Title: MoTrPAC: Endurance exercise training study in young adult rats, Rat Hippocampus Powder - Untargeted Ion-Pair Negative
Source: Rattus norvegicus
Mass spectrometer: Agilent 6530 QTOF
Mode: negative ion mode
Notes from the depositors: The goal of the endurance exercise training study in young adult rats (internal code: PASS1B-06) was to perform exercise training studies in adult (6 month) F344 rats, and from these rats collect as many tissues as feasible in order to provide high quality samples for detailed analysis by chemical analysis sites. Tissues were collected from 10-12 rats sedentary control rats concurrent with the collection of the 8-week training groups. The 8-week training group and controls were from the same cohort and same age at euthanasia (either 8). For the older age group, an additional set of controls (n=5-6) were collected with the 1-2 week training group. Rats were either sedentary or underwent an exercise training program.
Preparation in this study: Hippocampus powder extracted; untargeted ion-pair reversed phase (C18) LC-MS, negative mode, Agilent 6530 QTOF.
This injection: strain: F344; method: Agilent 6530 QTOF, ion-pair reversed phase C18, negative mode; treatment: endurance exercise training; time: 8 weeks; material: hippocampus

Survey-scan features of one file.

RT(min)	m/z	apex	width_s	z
10.12	633.128	1.2e3	6	-
10.19	700.966	3.2e3	6	1
10.19	527.971	1.3e3	13	-
10.19	766.107	1.3e3	7	-
10.19	788.090	9.9e2	5	-
10.21	404.132	2.0e3	8	-
10.21	722.949	2.0e3	6	-
10.21	1040.961	1.0e3	8	-
10.21	744.128	9.7e2	6	-
10.21	572.204	9.4e2	6	-
10.26	762.171	2.3e3	7	1
10.26	457.119	1.6e3	4	-
10.26	217.066	1.6e3	7	-
10.26	59.015	1.3e3	21	-
10.26	435.139	1.2e3	5	-
10.26	726.172	1.2e3	10	1
10.26	762.083	1.1e3	5	-
10.27	302.043	1.2e3	5	-
10.27	784.068	1.1e3	4	-
10.27	734.158	1.1e3	9	-
10.29	422.088	3.9e3	8	1
10.29	466.050	1.3e3	4	-
10.32	909.380	2.0e3	8	1
10.32	387.024	1.2e3	6	-
10.32	443.253	1.2e3	6	-
10.36	711.111	1.7e3	6	-
10.36	683.165	1.6e3	9	-
10.36	768.090	1.1e3	6	-
10.36	854.044	1.0e3	8	-
10.37	410.043	2.8e3	7	-
10.37	774.072	2.0e3	6	-
10.37	637.122	2.0e3	5	-
10.37	1100.148	2.0e3	5	-
10.37	717.085	1.9e3	7	1
10.37	748.159	1.7e3	3	-
10.37	1065.138	1.5e3	4	-
10.37	771.095	1.4e3	8	-
10.37	802.061	1.3e3	7	-
10.37	572.219	1.1e3	7	-
10.39	1078.166	4.0e3	6	1
10.39	289.068	3.9e3	5	-
10.39	941.212	3.4e3	5	1
10.39	832.061	3.3e3	8	1
10.39	388.061	3.3e3	7	-
10.39	752.094	3.2e3	7	1
10.39	1056.185	3.0e3	6	1
10.39	963.193	2.4e3	5	-
10.39	1015.163	2.3e3	7	1
10.39	643.079	1.7e3	6	-
10.39	1037.151	1.7e3	5	-
10.39	1013.113	1.4e3	8	-
10.39	1180.116	1.2e3	7	-
10.39	517.003	1.2e3	5	-
10.39	672.129	1.1e3	7	-
10.39	1094.153	1.1e3	6	1
10.39	985.173	9.2e2	5	-
10.41	593.158	4.2e3	5	1
10.41	667.106	3.9e3	7	1
10.41	347.047	3.4e3	7	-
10.41	146.046	3.1e3	6	-
10.41	848.054	3.0e3	7	-
10.41	650.146	2.9e3	8	-
10.41	949.211	2.9e3	5	1
10.41	749.114	2.8e3	6	1
10.41	991.136	2.7e3	6	1
10.41	730.113	2.6e3	8	1
10.41	1043.156	2.6e3	6	1
10.41	665.063	2.4e3	8	1
10.41	1158.131	2.3e3	6	1
10.41	727.131	2.3e3	7	1
10.41	128.036	2.2e3	6	-
10.41	1174.127	1.7e3	9	1
10.41	976.219	1.7e3	6	-
10.41	1188.443	1.6e3	7	1
10.41	689.089	1.6e3	4	-
10.41	1097.170	1.5e3	6	1
10.41	998.200	1.4e3	6	-
10.41	95.252	1.4e3	7	-
10.41	1196.109	1.4e3	7	1
10.41	870.038	1.3e3	7	-
10.41	69.911	1.3e3	8	-
10.41	1053.203	1.0e3	7	-
10.41	97.355	9.7e2	5	-
10.42	68.162	3.6e3	7	-
10.42	403.009	3.5e3	10	1
10.42	68.245	3.3e3	7	-
10.42	1075.185	3.0e3	6	1
10.42	68.328	3.0e3	6	-
10.42	96.010	2.8e3	5	-
10.42	933.244	2.6e3	6	1
10.42	68.411	1.8e3	9	-
10.42	95.350	1.4e3	5	-
10.42	95.445	1.3e3	6	-
10.42	798.339	1.3e3	6	1
10.42	840.386	1.2e3	5	-
10.42	70.078	1.2e3	9	-
10.42	97.546	1.1e3	6	-
10.42	68.495	1.0e3	5	-
10.42	937.217	9.4e2	5	-
10.44	68.079	3.0e3	6	-
10.44	823.154	1.4e3	6	-
10.44	1166.458	1.2e3	5	1
10.46	69.994	1.2e3	9	-
10.47	1013.177	2.1e3	8	1
10.49	1136.191	4.0e3	4	1
10.49	1158.172	2.0e3	6	-
10.49	237.007	1.5e3	6	-
10.49	1180.158	1.2e3	4	-
10.51	832.102	3.4e3	6	1
10.51	191.020	1.7e3	13	-
10.51	671.209	1.6e3	5	-
10.52	693.189	3.7e3	5	-
10.52	854.088	2.1e3	6	-
10.52	695.281	2.1e3	7	1
10.52	709.090	1.7e3	8	1
10.52	778.164	1.0e3	4	-
10.52	933.059	9.7e2	6	-
10.54	991.086	3.5e3	4	1
10.54	569.027	2.6e3	7	1
10.54	798.236	2.1e3	6	1
10.54	1081.384	1.8e3	5	-
10.54	675.984	1.1e3	5	-
10.54	875.154	1.1e3	4	-
10.56	795.262	2.9e3	6	1
10.56	830.191	2.7e3	5	-
10.56	937.149	2.3e3	6	-
10.56	1013.065	2.1e3	6	-
10.56	515.090	1.8e3	5	1
10.56	692.196	1.4e3	6	-
10.56	600.067	1.3e3	6	-
10.56	959.133	1.1e3	7	-
10.57	509.141	2.8e3	7	1
10.57	654.004	2.1e3	7	-
10.57	512.115	1.5e3	9	-
10.57	506.027	1.3e3	9	-
10.57	738.983	1.2e3	5	-
10.57	760.964	1.2e3	5	-
10.57	912.088	1.2e3	6	-
10.57	1022.127	1.1e3	6	-
10.57	845.943	1.0e3	5	-
10.57	673.147	9.6e2	4	-
10.59	410.143	1.4e3	5	-
10.61	1086.065	1.5e3	4	-
10.61	984.996	1.3e3	56	-
10.62	792.946	1.8e3	6	-
10.62	591.144	1.2e3	11	-
10.64	708.123	4.2e3	7	1
10.64	622.991	3.3e3	6	1
10.64	707.970	2.2e3	7	1
10.64	686.035	2.0e3	7	-
10.66	793.101	1.9e3	7	-
10.66	771.115	1.8e3	7	-
10.66	878.076	1.3e3	7	-
10.66	877.924	1.2e3	6	-
10.66	847.140	1.1e3	9	-
10.66	962.897	9.6e2	6	-
10.67	521.983	3.3e3	10	1
10.67	665.154	1.8e3	11	-
10.69	1057.154	1.6e3	6	1
10.71	869.125	1.8e3	7	1
10.71	533.173	1.1e3	7	-
10.72	891.108	2.9e3	6	1
10.72	1035.172	2.5e3	6	1
10.72	828.112	2.4e3	6	-
10.72	976.085	1.3e3	5	1
10.72	463.114	9.7e2	6	-
10.76	621.037	2.4e3	10	1
10.77	1127.203	1.4e3	6	-
10.77	1149.180	9.3e2	8	1
10.81	707.078	4.2e3	5	-
10.81	638.032	3.6e3	6	1
10.81	1050.128	2.2e3	5	1
10.81	342.045	1.7e3	6	-
10.81	729.061	1.6e3	6	-
10.81	660.013	1.3e3	4	-
10.81	427.021	1.0e3	8	-
10.82	1006.166	3.2e3	4	-
10.82	1028.147	2.7e3	6	1
10.82	432.126	1.7e3	5	-
10.82	751.043	1.5e3	6	-
10.82	896.329	1.3e3	5	-
10.82	1072.107	1.3e3	5	1
10.82	419.988	1.3e3	5	-
10.82	1170.108	1.2e3	6	-
10.82	865.022	1.1e3	8	-
10.82	701.063	9.6e2	6	-
10.84	1192.093	4.0e3	5	-
10.84	302.052	3.8e3	7	1
10.84	776.110	1.1e3	11	-
10.84	777.057	1.0e3	5	-
10.84	240.053	9.7e2	5	-
10.86	755.074	2.2e3	7	1
10.86	827.060	1.3e3	8	-
10.87	893.004	3.1e3	9	1
10.87	728.153	2.5e3	7	1
10.87	549.953	1.9e3	9	-
10.87	914.985	1.7e3	8	-
10.87	587.979	1.3e3	5	1
10.87	1065.900	1.2e3	4	-
10.87	603.957	1.1e3	10	-
